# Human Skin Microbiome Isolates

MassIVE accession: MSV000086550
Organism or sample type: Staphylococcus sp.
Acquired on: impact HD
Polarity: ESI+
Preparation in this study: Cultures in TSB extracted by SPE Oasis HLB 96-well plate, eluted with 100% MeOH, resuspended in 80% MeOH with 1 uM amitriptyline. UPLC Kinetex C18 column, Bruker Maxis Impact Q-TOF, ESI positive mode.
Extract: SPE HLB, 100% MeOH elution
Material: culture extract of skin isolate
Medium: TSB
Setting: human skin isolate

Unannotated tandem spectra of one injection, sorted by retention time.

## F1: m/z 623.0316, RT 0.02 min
ProductMz;Intensity
269.9233;4
289.9305;6
291.9277;4
331.9441;9
351.9507;7
373.9558;4
393.9638;20
413.9702;13
415.9653;11
455.9826;18
457.9777;6
475.9901;19
477.9858;34
540.0037;100
541.0063;10
558.0159;32
623.0318;91

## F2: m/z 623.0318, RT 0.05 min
ProductMz;Intensity
269.9225;5
287.9345;5
289.9294;6
331.9437;11
351.9510;7
353.9466;4
393.9637;20
395.9603;4
413.9702;13
415.9659;13
455.9829;17
457.9769;6
475.9890;22
477.9853;39
540.0043;96
541.0075;8
558.0151;35
623.0320;100

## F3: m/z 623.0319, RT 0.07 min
ProductMz;Intensity
125.9650;5
289.9306;6
290.9144;5
329.9489;4
331.9432;12
351.9497;8
353.9459;5
393.9633;20
413.9693;13
415.9647;13
455.9817;21
457.9774;6
475.9904;23
477.9848;40
540.0033;100
541.0037;9
558.0143;32
623.0319;100

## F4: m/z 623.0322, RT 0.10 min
ProductMz;Intensity
269.9230;4
287.9347;5
289.9311;6
290.9131;5
331.9434;11
351.9513;7
353.9485;4
393.9639;22
395.9603;4
413.9708;12
415.9657;14
455.9824;19
457.9782;5
475.9898;21
477.9855;38
540.0045;98
541.0062;10
558.0153;30
623.0322;100

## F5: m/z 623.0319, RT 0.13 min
ProductMz;Intensity
269.9233;5
287.9350;4
289.9306;6
290.9156;4
291.9250;5
331.9431;11
351.9501;8
393.9638;21
413.9698;14
415.9666;14
455.9826;18
457.9797;6
475.9902;22
477.9845;40
540.0038;100
541.0049;9
558.0153;33
623.0314;99

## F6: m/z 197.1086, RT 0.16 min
ProductMz;Intensity
70.0306;21
72.0454;16
92.9892;7
98.0290;39
100.0450;12
124.0855;37
141.1139;11
152.0854;10
153.0428;17
154.0493;100
155.0558;5
169.1113;34
197.1086;26

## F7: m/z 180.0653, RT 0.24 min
ProductMz;Intensity
70.0284;9
84.0098;6
91.0215;100
92.0277;9
95.0276;34
96.0120;6
107.0206;11
119.0212;67
123.0163;21
134.0385;5
136.0499;46

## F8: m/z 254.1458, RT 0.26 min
ProductMz;Intensity
70.0299;6
98.0292;14
122.0691;3
125.0439;24
154.0498;2
166.1108;3
167.0954;43
168.0987;3
194.1088;12
195.0929;100
196.0962;8
197.1073;2
254.1459;9

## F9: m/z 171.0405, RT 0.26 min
ProductMz;Intensity
79.0210;3
81.0235;3
94.0341;4
106.0351;7
123.0398;2
124.0481;8
134.0338;100
135.0372;14
152.0462;20
153.0506;3
171.0402;2

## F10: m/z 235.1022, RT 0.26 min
ProductMz;Intensity
70.0298;5
81.0116;3
82.0192;7
83.0277;6
93.0129;8
110.0421;100
111.0455;4
121.0122;4
138.0397;4
146.0358;3
149.0467;3
154.0495;5
162.0797;14
166.0382;5
207.1056;7
217.0895;8
235.1024;46

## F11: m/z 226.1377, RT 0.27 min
ProductMz;Intensity
70.0298;17
84.0477;13
98.0285;5
112.0469;10
124.9931;2
125.0436;100
126.0462;4
127.0585;5
134.9961;3
135.0667;2
136.0844;5
137.0447;2
141.0763;6
153.0415;8
154.0498;55
155.0555;4
169.0733;4
181.0754;2
181.1127;17
209.1095;94
210.1146;5
211.1226;3
226.1378;7

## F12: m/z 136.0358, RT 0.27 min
ProductMz;Intensity
91.9923;17
94.0089;5
109.0215;4
119.0069;100
120.0078;4
136.0354;49

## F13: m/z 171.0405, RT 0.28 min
ProductMz;Intensity
77.0053;3
79.0211;3
80.0164;3
94.0336;3
96.0489;4
106.0358;9
123.0398;4
124.0483;10
134.0337;100
135.0377;14
152.0461;19
153.0507;3
171.0405;5

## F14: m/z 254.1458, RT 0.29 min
ProductMz;Intensity
70.0303;4
98.0289;10
122.0684;3
125.0435;24
154.0493;2
166.1115;3
167.0951;41
168.0992;3
194.1083;14
195.0930;100
196.0971;8
197.1061;3
220.0894;3
254.1459;12

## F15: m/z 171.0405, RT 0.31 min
ProductMz;Intensity
70.0294;5
79.0211;2
80.0181;2
94.0344;2
95.0396;2
96.0476;2
98.0283;2
106.0344;10
123.0413;2
124.0484;5
124.9921;2
134.0340;100
135.0375;14
137.0186;4
152.0458;16
169.0732;2
171.0397;8

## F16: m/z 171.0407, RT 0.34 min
ProductMz;Intensity
79.0208;3
80.0154;3
94.0333;2
106.0357;5
123.0404;3
124.0481;10
134.0338;100
135.0372;14
152.0463;20
171.0396;2

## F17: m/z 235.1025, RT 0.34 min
ProductMz;Intensity
70.0296;6
81.0115;2
82.0199;7
83.0273;5
93.0142;4
110.0421;100
111.0444;5
121.0104;4
123.0280;3
125.0432;2
137.0446;3
138.0398;6
146.0344;4
149.0472;4
154.0490;6
162.0795;17
166.0383;9
190.0760;2
207.1049;7
217.0906;9
235.1023;60

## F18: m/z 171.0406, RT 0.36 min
ProductMz;Intensity
70.0296;12
77.0060;2
81.0237;4
96.0494;4
98.0276;2
106.0344;5
123.0392;7
124.0493;8
130.0392;6
134.0336;100
135.0384;11
146.0372;3
152.0469;22
169.0574;2
169.0755;6
171.0397;3

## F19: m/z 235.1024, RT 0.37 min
ProductMz;Intensity
70.0288;5
81.0114;3
82.0185;7
83.0281;4
92.9887;2
93.0142;5
110.0419;100
111.0464;4
112.9630;3
121.0120;4
128.0230;7
130.9740;4
138.0398;3
146.0350;21
148.9881;5
149.0470;3
154.0504;6
162.0786;14
164.9599;5
166.0374;4
190.0724;2
207.1069;4
217.0886;6
235.1017;54

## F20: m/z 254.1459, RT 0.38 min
ProductMz;Intensity
70.0297;4
98.0289;13
122.0686;3
125.0437;20
136.0357;3
166.1114;5
167.0952;44
168.0985;3
194.1088;16
195.0927;100
196.0965;9
220.0887;2
254.1448;9

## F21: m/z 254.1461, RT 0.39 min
ProductMz;Intensity
70.0301;4
97.0451;2
98.0293;14
122.0683;3
125.0436;22
136.0360;2
154.0499;2
166.1107;4
167.0953;44
168.0991;3
194.1087;15
195.0928;100
196.0961;8
220.0912;2
254.1456;10

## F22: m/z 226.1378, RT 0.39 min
ProductMz;Intensity
67.0205;2
70.0298;15
84.0471;13
98.0299;3
99.0605;3
112.0475;8
113.0043;4
125.0439;91
126.0469;6
127.0585;9
134.9972;5
136.9932;2
138.1012;3
139.0605;2
153.0422;7
154.0502;58
155.0550;2
164.0843;2
181.0766;2
181.1131;27
209.1091;100
210.1131;5
211.1240;4
226.1373;5

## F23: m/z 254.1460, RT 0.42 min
ProductMz;Intensity
70.0299;4
98.0293;13
122.0690;4
125.0436;22
154.0500;2
166.1111;3
167.0953;41
168.0987;3
194.1088;12
195.0928;100
196.0959;7
254.1455;11

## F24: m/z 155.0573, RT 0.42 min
ProductMz;Intensity
70.0299;58
82.0318;51
83.0365;7
83.9805;9
85.0073;11
92.9896;9
98.0271;8
109.0535;6
111.9985;14
127.0603;30
128.0634;8
130.9749;5
153.0416;6
155.0572;100

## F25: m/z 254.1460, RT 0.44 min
ProductMz;Intensity
70.0294;3
98.0292;11
122.0690;3
125.0436;21
167.0954;33
168.0979;2
194.1088;7
195.0928;100
196.0965;8
254.1456;9

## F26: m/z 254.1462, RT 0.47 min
ProductMz;Intensity
70.0299;3
98.0295;9
122.0692;3
125.0435;24
154.0500;3
167.0954;29
168.0983;3
194.1087;5
195.0929;100
196.0966;7
197.1067;2
254.1457;7

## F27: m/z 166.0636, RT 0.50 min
ProductMz;Intensity
77.0046;4
79.0206;5
91.0219;11
93.0382;8
95.0173;2
103.0241;90
104.0276;4
105.0147;3
107.0195;2
119.0453;4
120.0530;100
121.0562;5

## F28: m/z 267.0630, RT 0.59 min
ProductMz;Intensity
84.9275;4
86.9424;4
98.9455;4
100.9612;5
112.9616;16
116.9550;3
118.9725;4
120.0521;8
130.9751;100
136.0488;8
138.1026;3
148.9879;97
167.0012;35
169.0053;3
176.0385;5
176.9849;41
183.1274;9
185.0123;3
194.9991;15
203.0596;3
211.1243;12
267.0630;6

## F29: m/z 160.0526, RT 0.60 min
ProductMz;Intensity
74.9765;4
82.9477;4
83.9825;6
89.0070;2
92.9888;19
98.9903;2
100.9608;2
103.0247;3
111.9992;7
112.9618;5
115.0259;19
116.0269;3
117.0290;18
118.0360;6
121.0051;3
130.0386;100
130.9752;3
131.0438;8
132.0542;14
142.0406;10
143.0474;28
148.9882;3
158.0348;3
160.0524;39

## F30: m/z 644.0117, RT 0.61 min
ProductMz;Intensity
460.2054;12
622.0355;5
642.3126;5
644.0093;100

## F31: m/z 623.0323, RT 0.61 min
ProductMz;Intensity
269.9221;5
289.9303;5
331.9431;10
351.9512;9
353.9471;4
393.9630;21
395.9591;4
413.9699;14
415.9669;14
455.9821;19
457.9781;5
475.9898;22
477.9846;38
540.0038;100
541.0052;9
558.0139;31
623.0318;99

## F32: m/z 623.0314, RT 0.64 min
ProductMz;Intensity
289.9307;6
291.9267;4
331.9430;11
351.9505;7
353.9447;5
393.9621;20
413.9700;14
415.9663;14
455.9824;17
457.9780;6
475.9887;19
477.9849;39
540.0039;100
541.0065;11
558.0152;33
623.0316;98

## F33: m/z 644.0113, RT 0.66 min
ProductMz;Intensity
152.0353;5
199.0908;5
227.0844;4
234.0905;4
328.1421;4
460.1984;12
644.0096;100

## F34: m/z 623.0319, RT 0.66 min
ProductMz;Intensity
289.9312;6
291.9256;5
331.9438;12
351.9497;8
353.9472;4
393.9632;22
413.9712;13
415.9673;11
455.9824;19
457.9793;6
475.9895;23
477.9854;38
540.0037;100
541.0062;10
558.0134;33
623.0322;100

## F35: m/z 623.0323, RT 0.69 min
ProductMz;Intensity
269.9237;4
289.9294;6
331.9441;12
351.9509;7
353.9455;4
373.9565;5
393.9630;22
395.9604;4
413.9702;14
415.9664;13
455.9827;17
457.9779;6
475.9897;18
477.9856;40
540.0041;97
541.0074;10
558.0148;33
623.0319;100

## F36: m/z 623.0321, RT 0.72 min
ProductMz;Intensity
287.9342;5
289.9317;6
290.9150;4
331.9442;11
351.9500;9
393.9630;19
413.9701;15
415.9662;13
455.9828;19
457.9782;5
475.9889;19
477.9847;35
540.0034;100
541.0071;10
558.0143;32
623.0312;94

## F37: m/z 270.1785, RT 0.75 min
ProductMz;Intensity
70.0294;5
82.0312;4
82.9477;6
85.0053;3
98.0293;24
98.9438;8
100.9613;4
112.9625;14
113.0061;5
118.9753;3
125.0436;6
130.9745;100
131.9802;6
134.9698;4
138.1003;10
141.0765;7
148.9868;65
149.9900;4
152.9831;4
165.1203;4
166.0997;18
166.9996;34
167.1011;3
176.9849;29
177.9891;5
182.1448;5
183.1280;50
184.1325;4
194.9976;6
211.1252;100
212.1293;9
228.1513;4
253.1461;5
270.1814;22

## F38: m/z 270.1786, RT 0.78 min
ProductMz;Intensity
70.0307;4
84.0500;5
86.0626;7
86.9408;3
98.0286;18
98.9451;8
100.9586;4
110.0419;3
112.9617;6
113.0785;8
115.0582;3
118.9730;3
128.0616;2
130.9751;86
134.9708;3
138.1016;12
141.0771;16
148.9881;72
149.9927;8
165.1181;4
166.1002;8
167.0006;23
176.9853;26
183.1274;66
184.0870;3
184.1337;6
185.0141;4
194.9983;13
211.1247;100
212.1287;10
225.1536;3
253.1522;2
270.1780;16

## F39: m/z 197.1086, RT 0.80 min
ProductMz;Intensity
70.0308;58
72.0455;8
84.0473;6
94.9854;5
95.0307;5
98.0290;63
99.0321;8
103.0251;6
111.9976;12
120.0521;12
124.0846;50
130.9765;6
136.0208;6
137.0476;5
141.1158;16
152.0826;6
153.0436;14
154.0505;100
155.0555;10
169.0747;6
169.1096;19
197.1079;41

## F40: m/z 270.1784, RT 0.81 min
ProductMz;Intensity
70.0296;4
82.9471;3
86.0629;8
98.0292;24
98.9447;6
100.9610;6
112.9625;9
113.0785;5
115.0569;2
116.9580;4
118.9735;3
120.0522;5
129.0766;3
130.9751;90
131.9796;9
134.9698;3
138.1015;7
141.0777;9
148.0872;3
148.9873;89
149.9909;3
155.0576;4
166.0997;12
167.0003;27
176.9863;21
177.9915;3
183.1279;56
184.1319;4
194.9972;10
209.1105;4
211.1253;100
212.1281;10
213.1344;3
252.1195;3
253.1485;6
270.1807;17
